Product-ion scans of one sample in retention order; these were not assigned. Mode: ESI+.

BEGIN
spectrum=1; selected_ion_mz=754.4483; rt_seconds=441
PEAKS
244.128 / 1000
315.206 / 694
287.210 / 431
188.145 / 250
316.206 / 182
412.260 / 174
147.074 / 148
245.132 / 147
440.254 / 137
169.132 / 114
183.148 / 109
229.160 / 104
288.216 / 98
215.143 / 85
END

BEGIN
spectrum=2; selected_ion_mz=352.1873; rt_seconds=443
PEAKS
193.097 / 1000
235.109 / 270
179.118 / 210
140.033 / 151
194.097 / 149
175.088 / 133
309.153 / 74
180.121 / 73
139.082 / 72
120.081 / 68
137.064 / 59
204.134 / 58
236.107 / 58
177.091 / 56
END

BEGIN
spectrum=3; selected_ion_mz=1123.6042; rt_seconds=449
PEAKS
539.286 / 1000
344.178 / 661
652.371 / 650
392.218 / 505
583.322 / 503
295.165 / 406
511.287 / 353
472.237 / 307
653.373 / 241
345.186 / 202
473.235 / 196
540.288 / 189
780.426 / 182
454.226 / 178
END

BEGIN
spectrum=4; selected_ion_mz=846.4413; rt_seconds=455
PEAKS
437.192 / 1000
119.084 / 335
415.207 / 206
135.078 / 181
281.131 / 132
438.192 / 100
229.155 / 98
416.214 / 65
120.087 / 64
244.125 / 61
215.140 / 41
230.114 / 41
215.098 / 40
422.243 / 39
END

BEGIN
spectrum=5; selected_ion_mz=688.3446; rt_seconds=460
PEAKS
335.150 / 1000
183.149 / 601
211.142 / 448
363.145 / 416
268.074 / 184
336.150 / 178
326.204 / 166
229.153 / 108
116.070 / 102
364.144 / 94
269.071 / 94
212.149 / 76
460.198 / 74
244.127 / 71
END

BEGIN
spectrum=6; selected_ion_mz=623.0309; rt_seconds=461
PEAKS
540.005 / 1000
623.032 / 841
477.990 / 330
558.015 / 305
455.987 / 214
393.972 / 213
475.989 / 169
415.969 / 159
331.953 / 142
413.978 / 132
541.011 / 108
351.961 / 85
289.942 / 70
457.983 / 61
END

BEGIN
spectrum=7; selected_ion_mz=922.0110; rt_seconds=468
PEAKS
922.016 / 1000
244.126 / 135
229.153 / 124
919.449 / 89
528.266 / 85
568.247 / 80
468.192 / 78
211.148 / 75
789.961 / 74
360.191 / 72
677.971 / 70
529.266 / 65
430.204 / 62
545.289 / 62
END

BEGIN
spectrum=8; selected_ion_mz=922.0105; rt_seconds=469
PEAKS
922.013 / 1000
528.280 / 100
244.127 / 76
183.150 / 73
638.111 / 66
197.040 / 50
274.090 / 50
215.141 / 44
344.182 / 44
645.188 / 43
820.312 / 42
920.484 / 41
919.393 / 40
463.128 / 39
END

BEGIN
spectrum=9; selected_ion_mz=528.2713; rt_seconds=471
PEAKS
528.269 / 1000
229.154 / 107
256.126 / 92
286.156 / 92
183.152 / 91
205.087 / 91
288.124 / 81
175.115 / 78
127.087 / 77
386.178 / 72
259.113 / 64
346.121 / 63
157.066 / 62
218.074 / 62
END

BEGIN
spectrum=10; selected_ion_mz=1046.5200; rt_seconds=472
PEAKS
1046.524 / 1000
528.272 / 128
245.112 / 102
584.339 / 93
884.281 / 73
344.192 / 71
204.090 / 69
205.092 / 69
445.068 / 68
641.284 / 67
233.117 / 66
643.223 / 66
544.119 / 63
313.126 / 61
END

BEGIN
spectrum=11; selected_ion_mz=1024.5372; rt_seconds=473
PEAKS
539.285 / 1000
295.165 / 765
392.219 / 727
245.112 / 620
652.369 / 523
583.320 / 333
540.281 / 326
511.290 / 293
373.166 / 219
584.328 / 199
780.419 / 191
653.369 / 182
314.183 / 172
355.161 / 160
END

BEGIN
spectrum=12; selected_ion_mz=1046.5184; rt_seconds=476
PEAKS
1046.523 / 1000
344.180 / 135
540.283 / 111
292.104 / 91
529.271 / 80
511.300 / 69
508.230 / 67
388.143 / 64
322.159 / 61
227.101 / 60
530.240 / 59
371.147 / 58
388.029 / 58
719.324 / 58
END

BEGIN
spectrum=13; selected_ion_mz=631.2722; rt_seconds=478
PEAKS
229.096 / 1000
230.100 / 176
258.108 / 156
184.072 / 155
241.083 / 105
229.157 / 103
276.118 / 101
255.149 / 75
183.091 / 67
199.105 / 60
147.077 / 49
231.103 / 48
528.275 / 47
130.047 / 46
END

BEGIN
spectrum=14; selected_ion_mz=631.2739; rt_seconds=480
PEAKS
229.098 / 1000
258.106 / 197
183.089 / 156
147.078 / 135
241.083 / 97
230.102 / 91
283.144 / 90
184.076 / 70
276.119 / 64
188.070 / 61
231.115 / 55
288.113 / 52
311.136 / 52
328.161 / 52
END

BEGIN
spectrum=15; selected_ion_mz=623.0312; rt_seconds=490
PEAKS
540.005 / 1000
623.031 / 991
477.989 / 371
558.018 / 329
475.994 / 260
393.969 / 253
455.986 / 203
415.972 / 168
413.976 / 165
331.953 / 145
541.009 / 140
457.978 / 109
351.961 / 90
352.941 / 84
END

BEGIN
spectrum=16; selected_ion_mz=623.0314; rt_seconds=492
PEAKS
540.007 / 1000
623.031 / 897
477.989 / 430
558.015 / 298
475.993 / 250
455.988 / 240
393.971 / 211
415.972 / 126
413.977 / 111
541.012 / 102
331.956 / 87
351.960 / 81
287.945 / 59
539.951 / 59
END

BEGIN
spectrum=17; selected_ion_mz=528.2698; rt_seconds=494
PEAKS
528.270 / 1000
257.153 / 107
121.085 / 69
256.115 / 69
389.112 / 67
203.112 / 67
366.125 / 66
283.130 / 59
158.119 / 59
243.105 / 59
143.115 / 58
247.057 / 58
287.101 / 58
229.158 / 57
END

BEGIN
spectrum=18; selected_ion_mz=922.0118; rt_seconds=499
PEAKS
922.009 / 1000
229.155 / 130
528.275 / 115
529.267 / 105
346.082 / 61
244.128 / 55
789.991 / 54
405.156 / 53
414.105 / 51
244.082 / 47
751.317 / 46
114.067 / 44
420.117 / 44
222.085 / 42
END

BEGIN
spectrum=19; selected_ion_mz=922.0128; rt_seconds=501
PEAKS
922.010 / 1000
528.279 / 162
789.984 / 99
587.540 / 76
529.284 / 62
286.132 / 61
245.173 / 48
357.119 / 47
140.073 / 46
415.174 / 46
179.082 / 45
493.159 / 44
326.125 / 43
345.191 / 42
END

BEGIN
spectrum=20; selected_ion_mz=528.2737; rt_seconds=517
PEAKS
528.273 / 1000
526.244 / 49
273.107 / 46
225.128 / 44
304.092 / 44
229.157 / 43
147.015 / 43
335.221 / 42
177.111 / 41
302.946 / 41
283.260 / 40
228.127 / 39
388.188 / 39
222.108 / 37
END

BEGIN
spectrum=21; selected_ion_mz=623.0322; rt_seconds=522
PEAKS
623.033 / 1000
540.004 / 984
477.988 / 477
558.019 / 447
475.992 / 314
455.989 / 301
393.969 / 219
415.969 / 160
413.978 / 125
541.011 / 123
331.951 / 122
457.984 / 90
351.963 / 86
289.944 / 69
END

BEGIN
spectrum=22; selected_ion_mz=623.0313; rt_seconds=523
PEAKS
540.005 / 1000
623.032 / 998
477.987 / 466
558.018 / 294
393.970 / 241
475.991 / 209
455.988 / 175
415.972 / 158
413.975 / 153
331.953 / 110
541.010 / 108
289.941 / 75
373.963 / 72
291.937 / 70
END

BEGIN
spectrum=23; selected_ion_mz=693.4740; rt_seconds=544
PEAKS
693.477 / 1000
529.287 / 50
121.029 / 49
437.194 / 48
324.100 / 44
350.966 / 43
246.098 / 43
259.162 / 43
401.192 / 43
148.005 / 41
691.355 / 41
END

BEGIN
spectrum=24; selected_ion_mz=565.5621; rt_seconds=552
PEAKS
310.309 / 1000
282.278 / 980
327.335 / 255
299.305 / 194
311.312 / 193
283.281 / 164
281.297 / 132
309.327 / 94
328.338 / 52
565.569 / 50
310.259 / 47
284.287 / 37
229.147 / 30
245.117 / 27
END

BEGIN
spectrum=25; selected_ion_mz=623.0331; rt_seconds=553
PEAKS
540.005 / 1000
623.031 / 932
477.990 / 391
558.015 / 378
393.971 / 260
455.985 / 220
475.994 / 205
413.975 / 190
331.954 / 151
415.970 / 150
457.984 / 108
541.005 / 93
289.943 / 85
351.957 / 81
END

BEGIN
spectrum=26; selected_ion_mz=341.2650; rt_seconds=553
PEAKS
341.264 / 1000
165.102 / 138
339.245 / 72
207.100 / 59
121.106 / 50
284.159 / 46
258.164 / 42
273.210 / 42
285.136 / 41
168.088 / 40
END

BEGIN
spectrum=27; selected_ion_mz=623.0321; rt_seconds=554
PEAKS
540.006 / 1000
623.030 / 988
477.990 / 363
558.020 / 315
475.997 / 258
455.989 / 211
393.969 / 177
413.976 / 173
541.007 / 152
415.968 / 145
331.951 / 133
351.963 / 86
457.980 / 86
353.953 / 62
END

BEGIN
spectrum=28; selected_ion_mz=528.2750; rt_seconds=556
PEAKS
528.272 / 1000
256.154 / 82
234.078 / 78
374.197 / 75
229.059 / 65
109.102 / 64
200.003 / 62
179.140 / 61
321.143 / 60
138.056 / 55
508.994 / 55
385.137 / 54
209.060 / 53
488.305 / 53
END

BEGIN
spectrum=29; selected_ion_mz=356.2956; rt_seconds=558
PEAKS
119.051 / 1000
133.067 / 977
96.996 / 505
97.997 / 462
130.083 / 344
251.216 / 334
189.165 / 318
137.060 / 298
315.267 / 292
183.105 / 288
244.136 / 282
341.075 / 279
179.118 / 269
217.156 / 269
END

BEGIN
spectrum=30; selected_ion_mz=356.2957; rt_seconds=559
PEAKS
133.064 / 1000
119.052 / 935
161.100 / 574
310.167 / 475
144.081 / 472
244.126 / 449
147.075 / 433
227.102 / 413
111.115 / 370
151.082 / 367
312.177 / 364
137.064 / 324
149.061 / 324
123.112 / 318
END

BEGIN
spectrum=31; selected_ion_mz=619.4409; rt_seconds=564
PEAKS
619.440 / 1000
540.006 / 622
477.987 / 298
558.014 / 208
475.995 / 140
393.969 / 126
455.985 / 113
413.976 / 109
415.969 / 84
331.953 / 65
351.960 / 58
541.006 / 44
457.983 / 42
353.956 / 36
END

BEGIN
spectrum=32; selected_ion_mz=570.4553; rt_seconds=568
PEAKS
177.112 / 1000
133.086 / 972
371.225 / 707
284.282 / 201
327.204 / 186
311.320 / 154
239.152 / 139
283.280 / 105
372.230 / 93
178.113 / 78
134.089 / 76
239.128 / 73
373.238 / 73
176.065 / 66
END

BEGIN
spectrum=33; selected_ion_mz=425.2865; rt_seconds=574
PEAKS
425.289 / 1000
373.204 / 50
112.082 / 41
342.177 / 34
339.988 / 34
146.100 / 33
105.068 / 32
405.198 / 32
324.323 / 31
181.066 / 30
136.107 / 30
351.132 / 30
137.137 / 30
280.116 / 29
END

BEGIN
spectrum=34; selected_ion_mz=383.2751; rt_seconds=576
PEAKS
383.278 / 1000
336.224 / 515
381.283 / 459
291.165 / 426
234.112 / 187
263.106 / 154
236.121 / 99
215.146 / 83
381.242 / 68
167.054 / 63
226.155 / 57
194.076 / 56
343.156 / 56
231.110 / 54
END

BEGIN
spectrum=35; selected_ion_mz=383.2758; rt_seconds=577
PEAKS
383.276 / 1000
336.226 / 368
291.170 / 322
381.282 / 187
234.115 / 172
225.153 / 121
337.228 / 96
263.102 / 85
180.110 / 83
322.209 / 81
236.128 / 68
381.199 / 66
112.073 / 62
235.116 / 59
END

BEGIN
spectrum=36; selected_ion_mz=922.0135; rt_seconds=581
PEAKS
922.012 / 1000
355.065 / 110
528.274 / 96
475.018 / 77
137.131 / 62
371.114 / 58
678.991 / 54
677.955 / 53
203.048 / 51
555.216 / 51
212.130 / 49
END

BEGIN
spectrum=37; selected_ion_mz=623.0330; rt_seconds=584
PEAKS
540.005 / 1000
623.032 / 985
477.988 / 476
558.017 / 408
475.993 / 268
393.968 / 266
455.987 / 239
331.951 / 192
413.975 / 182
415.970 / 171
351.959 / 105
541.011 / 81
289.945 / 79
373.962 / 71
END

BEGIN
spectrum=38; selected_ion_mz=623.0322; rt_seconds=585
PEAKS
540.007 / 1000
623.032 / 970
477.989 / 392
558.017 / 300
475.993 / 214
455.987 / 186
393.967 / 184
413.978 / 156
331.955 / 130
415.972 / 127
541.005 / 103
351.960 / 99
125.991 / 62
353.955 / 62
END

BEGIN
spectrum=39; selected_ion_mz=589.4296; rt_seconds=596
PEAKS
589.429 / 1000
587.548 / 546
528.273 / 29
532.491 / 19
231.085 / 18
308.306 / 17
302.176 / 16
322.066 / 16
400.150 / 16
227.099 / 15
149.066 / 14
586.535 / 14
572.571 / 14
529.283 / 14
END

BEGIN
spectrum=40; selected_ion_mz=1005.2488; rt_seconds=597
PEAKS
1003.245 / 1000
1005.245 / 805
355.068 / 695
357.069 / 681
356.068 / 656
360.027 / 432
373.097 / 421
359.028 / 364
361.025 / 363
299.064 / 358
358.069 / 338
431.090 / 329
372.099 / 294
371.099 / 292
END

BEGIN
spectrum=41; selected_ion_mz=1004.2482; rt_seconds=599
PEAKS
355.069 / 1000
357.067 / 832
1004.253 / 550
356.070 / 535
299.061 / 508
359.027 / 506
371.101 / 423
373.098 / 383
300.062 / 370
361.025 / 306
431.086 / 298
372.102 / 293
360.027 / 261
223.062 / 250
END

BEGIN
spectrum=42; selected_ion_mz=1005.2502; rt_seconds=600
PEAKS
1003.248 / 1000
355.069 / 903
357.068 / 896
1005.245 / 875
356.069 / 755
358.066 / 437
361.027 / 429
359.026 / 427
299.064 / 422
301.059 / 363
371.100 / 321
373.099 / 311
372.100 / 309
431.085 / 251
END

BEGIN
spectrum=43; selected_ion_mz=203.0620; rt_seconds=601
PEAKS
203.062 / 1000
188.041 / 360
163.029 / 96
142.065 / 84
138.060 / 84
163.097 / 70
170.086 / 68
186.098 / 68
134.065 / 60
145.077 / 60
119.058 / 53
156.178 / 52
174.106 / 49
133.078 / 48
END

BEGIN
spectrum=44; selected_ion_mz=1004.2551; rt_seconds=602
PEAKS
355.069 / 1000
357.067 / 895
356.069 / 766
299.063 / 521
359.029 / 501
361.026 / 437
1004.249 / 426
371.101 / 419
431.086 / 343
373.096 / 336
300.061 / 301
358.068 / 288
372.100 / 263
360.030 / 220
END

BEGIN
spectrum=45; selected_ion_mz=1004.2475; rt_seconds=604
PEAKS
355.070 / 1000
357.068 / 827
356.070 / 769
1004.251 / 600
371.100 / 557
299.061 / 541
373.095 / 471
359.026 / 448
361.025 / 373
301.057 / 352
372.102 / 352
430.089 / 336
300.062 / 302
360.030 / 285
END

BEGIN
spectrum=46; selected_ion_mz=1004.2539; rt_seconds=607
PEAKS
355.069 / 1000
357.066 / 814
356.069 / 804
1004.243 / 600
371.099 / 558
359.027 / 485
299.063 / 445
372.103 / 404
373.094 / 382
431.086 / 374
360.027 / 365
361.026 / 362
358.066 / 330
429.088 / 320
END

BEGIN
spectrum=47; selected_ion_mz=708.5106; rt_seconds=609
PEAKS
551.326 / 1000
607.392 / 884
495.265 / 658
663.449 / 463
664.458 / 366
496.271 / 272
608.395 / 246
552.337 / 150
439.208 / 140
553.330 / 99
244.124 / 96
551.259 / 88
705.330 / 71
706.355 / 69
END

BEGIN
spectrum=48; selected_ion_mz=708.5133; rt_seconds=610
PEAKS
551.330 / 1000
495.264 / 966
607.391 / 927
663.455 / 624
608.383 / 492
552.326 / 379
664.458 / 303
496.266 / 281
609.392 / 123
439.200 / 120
497.271 / 109
244.122 / 102
665.454 / 86
553.341 / 84
END

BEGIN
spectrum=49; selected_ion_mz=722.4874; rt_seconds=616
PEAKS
685.436 / 1000
551.327 / 718
495.266 / 507
607.389 / 477
552.328 / 225
663.452 / 192
686.434 / 169
608.392 / 152
496.268 / 146
439.206 / 130
664.460 / 90
440.203 / 86
685.356 / 84
497.272 / 47
END

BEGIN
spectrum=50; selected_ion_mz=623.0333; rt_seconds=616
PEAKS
540.006 / 1000
623.033 / 990
477.990 / 430
558.016 / 308
475.995 / 278
393.969 / 245
455.986 / 198
331.951 / 195
415.974 / 139
413.974 / 123
541.012 / 121
351.957 / 81
395.966 / 75
289.945 / 73
END

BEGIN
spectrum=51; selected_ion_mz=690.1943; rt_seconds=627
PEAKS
361.024 / 1000
359.029 / 558
360.027 / 552
362.027 / 521
357.068 / 438
239.093 / 437
167.055 / 390
431.088 / 363
241.092 / 358
225.041 / 354
240.096 / 304
432.087 / 280
301.059 / 240
363.023 / 221
END

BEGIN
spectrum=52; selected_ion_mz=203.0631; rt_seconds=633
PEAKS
203.061 / 1000
138.053 / 105
163.032 / 98
188.037 / 81
96.042 / 70
174.099 / 57
115.057 / 50
122.071 / 49
132.079 / 47
144.046 / 46
147.050 / 46
161.095 / 46
189.104 / 46
135.060 / 46
END

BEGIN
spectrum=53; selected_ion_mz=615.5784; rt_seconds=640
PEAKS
615.582 / 1000
559.518 / 323
560.517 / 69
415.221 / 38
260.101 / 37
407.213 / 35
160.077 / 35
249.170 / 34
470.307 / 33
517.297 / 33
END

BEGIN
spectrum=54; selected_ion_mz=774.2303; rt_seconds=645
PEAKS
237.079 / 1000
299.060 / 510
359.031 / 298
167.053 / 297
238.082 / 282
239.088 / 167
285.012 / 147
356.077 / 126
503.107 / 125
311.100 / 113
355.068 / 107
300.064 / 100
181.069 / 84
225.049 / 84
END

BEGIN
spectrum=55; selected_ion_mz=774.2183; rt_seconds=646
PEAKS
237.078 / 1000
299.058 / 599
238.080 / 348
239.089 / 286
225.046 / 195
503.101 / 136
167.054 / 130
301.056 / 102
311.095 / 101
355.071 / 99
359.026 / 98
240.097 / 96
344.976 / 96
223.063 / 73
END

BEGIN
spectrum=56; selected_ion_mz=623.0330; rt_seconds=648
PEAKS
623.033 / 1000
540.003 / 674
558.015 / 301
477.987 / 289
475.993 / 183
413.975 / 175
455.984 / 158
393.973 / 157
331.954 / 135
415.972 / 103
541.008 / 91
290.925 / 87
478.985 / 75
269.932 / 64
END

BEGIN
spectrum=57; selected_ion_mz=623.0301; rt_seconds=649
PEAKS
540.006 / 1000
623.032 / 757
558.014 / 291
477.989 / 238
455.986 / 217
393.969 / 214
331.955 / 201
475.991 / 174
541.006 / 152
415.972 / 123
413.975 / 117
351.963 / 112
289.939 / 88
333.951 / 77
END

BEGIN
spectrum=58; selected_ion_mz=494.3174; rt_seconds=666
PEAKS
253.043 / 1000
309.104 / 945
365.167 / 839
254.046 / 146
421.242 / 117
310.109 / 104
366.174 / 99
327.117 / 83
147.120 / 67
177.010 / 64
271.052 / 49
105.068 / 48
367.182 / 42
455.008 / 39
END

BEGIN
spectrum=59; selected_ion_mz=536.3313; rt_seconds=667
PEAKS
282.279 / 1000
309.104 / 419
253.042 / 354
365.167 / 342
281.290 / 171
299.302 / 169
499.273 / 166
283.281 / 151
366.169 / 99
421.239 / 83
271.054 / 51
147.113 / 48
327.113 / 37
310.109 / 37
END

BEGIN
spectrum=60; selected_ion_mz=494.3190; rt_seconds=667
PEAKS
253.041 / 1000
309.104 / 964
365.168 / 934
271.054 / 241
421.227 / 202
366.167 / 199
310.106 / 192
327.121 / 175
254.047 / 132
437.197 / 111
147.118 / 108
383.177 / 65
311.109 / 60
269.050 / 52
END

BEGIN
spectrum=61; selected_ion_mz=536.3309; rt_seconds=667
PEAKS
282.278 / 1000
253.042 / 476
365.167 / 435
499.276 / 414
309.104 / 373
281.296 / 214
299.306 / 181
283.280 / 164
327.118 / 120
366.171 / 89
310.111 / 64
284.287 / 58
383.172 / 53
421.229 / 48
END

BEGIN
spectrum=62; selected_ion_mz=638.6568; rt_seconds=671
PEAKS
310.310 / 1000
327.335 / 524
311.308 / 183
309.333 / 181
328.343 / 117
338.336 / 72
142.968 / 58
437.187 / 58
593.603 / 58
310.261 / 56
394.030 / 55
END

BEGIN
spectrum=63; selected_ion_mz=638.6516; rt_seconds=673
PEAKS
310.310 / 1000
327.330 / 357
309.330 / 336
311.308 / 272
593.607 / 158
283.250 / 92
328.337 / 88
329.342 / 82
471.194 / 69
284.262 / 65
191.080 / 64
234.082 / 64
136.060 / 62
282.279 / 60
END

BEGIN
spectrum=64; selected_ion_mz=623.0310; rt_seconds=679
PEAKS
623.030 / 1000
540.007 / 944
558.020 / 624
477.992 / 477
475.990 / 353
455.984 / 240
393.968 / 217
457.990 / 163
415.963 / 158
327.339 / 126
353.954 / 126
413.987 / 105
620.244 / 103
274.939 / 98
END

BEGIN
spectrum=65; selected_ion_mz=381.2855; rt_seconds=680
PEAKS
291.171 / 1000
381.286 / 917
336.224 / 883
234.113 / 467
112.075 / 185
292.172 / 171
337.230 / 171
126.090 / 168
180.102 / 143
236.134 / 139
235.111 / 137
178.085 / 129
164.108 / 92
206.077 / 81
END

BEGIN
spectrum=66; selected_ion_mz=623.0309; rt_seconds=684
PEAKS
540.005 / 1000
623.033 / 660
477.990 / 593
475.995 / 383
415.977 / 301
455.986 / 282
393.962 / 220
351.958 / 212
558.018 / 159
331.949 / 146
541.014 / 144
413.973 / 135
247.935 / 125
245.939 / 109
END

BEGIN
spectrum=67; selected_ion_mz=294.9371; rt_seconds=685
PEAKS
249.158 / 1000
221.161 / 265
237.116 / 162
250.162 / 147
161.014 / 131
254.285 / 119
158.965 / 102
137.067 / 87
293.137 / 81
131.007 / 75
193.133 / 74
194.135 / 72
220.207 / 60
251.031 / 59
END

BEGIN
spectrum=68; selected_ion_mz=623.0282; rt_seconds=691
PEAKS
623.037 / 1000
540.010 / 735
393.976 / 350
558.015 / 336
477.983 / 278
415.967 / 256
413.974 / 223
475.993 / 183
351.967 / 141
455.986 / 128
329.956 / 116
333.957 / 115
414.956 / 98
267.935 / 95
END

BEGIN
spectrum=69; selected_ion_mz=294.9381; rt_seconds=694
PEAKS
249.159 / 1000
221.162 / 273
125.078 / 133
251.033 / 114
193.133 / 92
252.152 / 88
164.995 / 86
131.006 / 83
279.027 / 82
135.010 / 79
126.061 / 76
275.124 / 75
293.180 / 75
158.961 / 70
END

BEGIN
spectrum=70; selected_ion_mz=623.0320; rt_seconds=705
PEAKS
540.007 / 1000
623.030 / 882
477.989 / 399
393.973 / 254
475.987 / 241
558.010 / 166
331.954 / 151
413.980 / 130
416.958 / 120
310.321 / 118
455.999 / 113
621.407 / 94
433.981 / 93
287.096 / 85
END

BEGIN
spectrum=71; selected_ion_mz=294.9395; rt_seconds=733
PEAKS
249.158 / 1000
221.164 / 152
158.963 / 103
131.010 / 101
250.167 / 94
247.144 / 92
125.070 / 70
137.063 / 68
164.997 / 68
247.169 / 68
222.180 / 67
248.141 / 66
293.170 / 64
161.014 / 62
END

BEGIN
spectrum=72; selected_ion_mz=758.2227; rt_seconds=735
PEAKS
299.061 / 1000
359.027 / 563
167.055 / 463
239.095 / 416
300.061 / 298
415.038 / 288
225.044 / 273
355.070 / 261
429.088 / 215
360.030 / 150
301.057 / 143
240.096 / 138
149.045 / 110
361.027 / 107
END

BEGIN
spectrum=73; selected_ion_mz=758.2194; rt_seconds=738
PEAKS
299.060 / 1000
359.025 / 576
239.092 / 471
167.054 / 441
415.035 / 328
300.061 / 292
355.066 / 280
225.042 / 235
360.025 / 186
301.059 / 173
429.087 / 160
344.975 / 126
149.044 / 126
281.049 / 113
END

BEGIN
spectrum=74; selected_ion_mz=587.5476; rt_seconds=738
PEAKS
587.548 / 1000
243.031 / 88
450.998 / 74
99.082 / 65
319.058 / 56
332.095 / 54
END

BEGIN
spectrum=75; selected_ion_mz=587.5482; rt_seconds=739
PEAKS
587.548 / 1000
255.082 / 50
243.123 / 47
308.960 / 46
134.004 / 44
339.129 / 44
164.028 / 43
END

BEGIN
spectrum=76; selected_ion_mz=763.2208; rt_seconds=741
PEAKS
299.060 / 1000
301.056 / 612
300.062 / 584
167.055 / 520
359.027 / 501
239.094 / 493
361.025 / 388
225.042 / 365
360.028 / 304
240.095 / 243
417.033 / 223
241.089 / 223
357.063 / 202
355.067 / 193
END

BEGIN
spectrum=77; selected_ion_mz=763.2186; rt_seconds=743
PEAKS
299.060 / 1000
301.057 / 720
300.062 / 627
167.054 / 522
239.093 / 477
359.025 / 449
361.024 / 385
360.026 / 366
225.040 / 314
357.065 / 293
417.033 / 292
240.093 / 255
302.056 / 223
241.093 / 214
END

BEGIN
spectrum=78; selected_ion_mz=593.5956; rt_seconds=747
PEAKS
310.310 / 1000
311.310 / 344
327.335 / 179
309.327 / 96
328.327 / 63
253.133 / 61
312.335 / 58
366.972 / 57
132.988 / 56
591.270 / 55
446.209 / 50
158.997 / 50
END

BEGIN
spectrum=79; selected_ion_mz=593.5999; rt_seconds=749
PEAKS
310.311 / 1000
327.332 / 276
311.312 / 220
309.326 / 196
457.002 / 72
328.333 / 69
175.039 / 63
338.349 / 60
119.084 / 57
289.065 / 57
206.055 / 55
131.998 / 54
412.081 / 54
407.138 / 52
END

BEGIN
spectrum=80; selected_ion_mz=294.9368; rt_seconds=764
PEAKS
249.159 / 1000
158.964 / 316
250.160 / 270
137.075 / 226
221.164 / 174
125.070 / 154
248.141 / 153
293.137 / 143
222.173 / 134
293.202 / 126
164.994 / 123
254.281 / 91
293.039 / 90
131.009 / 83
END

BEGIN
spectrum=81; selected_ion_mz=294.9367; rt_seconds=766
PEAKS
249.160 / 1000
221.163 / 133
137.069 / 126
293.112 / 88
125.072 / 86
248.149 / 78
251.026 / 71
131.005 / 70
237.120 / 66
221.125 / 66
217.010 / 63
293.208 / 63
254.293 / 61
164.988 / 58
END

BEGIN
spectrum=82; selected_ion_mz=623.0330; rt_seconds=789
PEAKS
623.032 / 1000
540.006 / 996
477.989 / 393
558.017 / 376
393.970 / 253
475.992 / 228
455.986 / 195
413.978 / 169
541.011 / 152
331.952 / 136
415.972 / 111
351.960 / 91
353.958 / 75
289.943 / 60
END

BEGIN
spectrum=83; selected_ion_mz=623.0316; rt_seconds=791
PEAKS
623.033 / 1000
540.005 / 897
558.017 / 318
477.990 / 297
455.986 / 194
475.993 / 182
393.968 / 175
413.980 / 128
541.013 / 118
415.970 / 99
331.951 / 94
353.959 / 54
351.960 / 53
373.960 / 53
END

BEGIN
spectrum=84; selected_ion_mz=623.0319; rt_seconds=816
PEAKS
540.006 / 1000
623.032 / 863
477.988 / 373
558.016 / 312
475.993 / 227
393.971 / 214
455.986 / 191
541.010 / 137
415.970 / 127
413.974 / 118
331.952 / 115
351.960 / 108
289.943 / 74
457.984 / 62
END

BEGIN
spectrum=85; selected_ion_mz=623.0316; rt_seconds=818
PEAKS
623.031 / 1000
540.006 / 964
477.989 / 401
558.017 / 340
475.992 / 272
393.970 / 228
455.987 / 204
415.975 / 143
331.953 / 122
541.009 / 121
413.976 / 115
351.961 / 94
289.943 / 91
457.982 / 74
END

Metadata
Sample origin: Staphylococcus aureus
MS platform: maXis
Run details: material: culture supernatant XAD16 extract; treatment: monoculture; method: C18 reversed phase, ESI positive, maXis Q-TOF; setting: anaerobic culture; medium: BHI liquid medium; strain: JE2
Dataset: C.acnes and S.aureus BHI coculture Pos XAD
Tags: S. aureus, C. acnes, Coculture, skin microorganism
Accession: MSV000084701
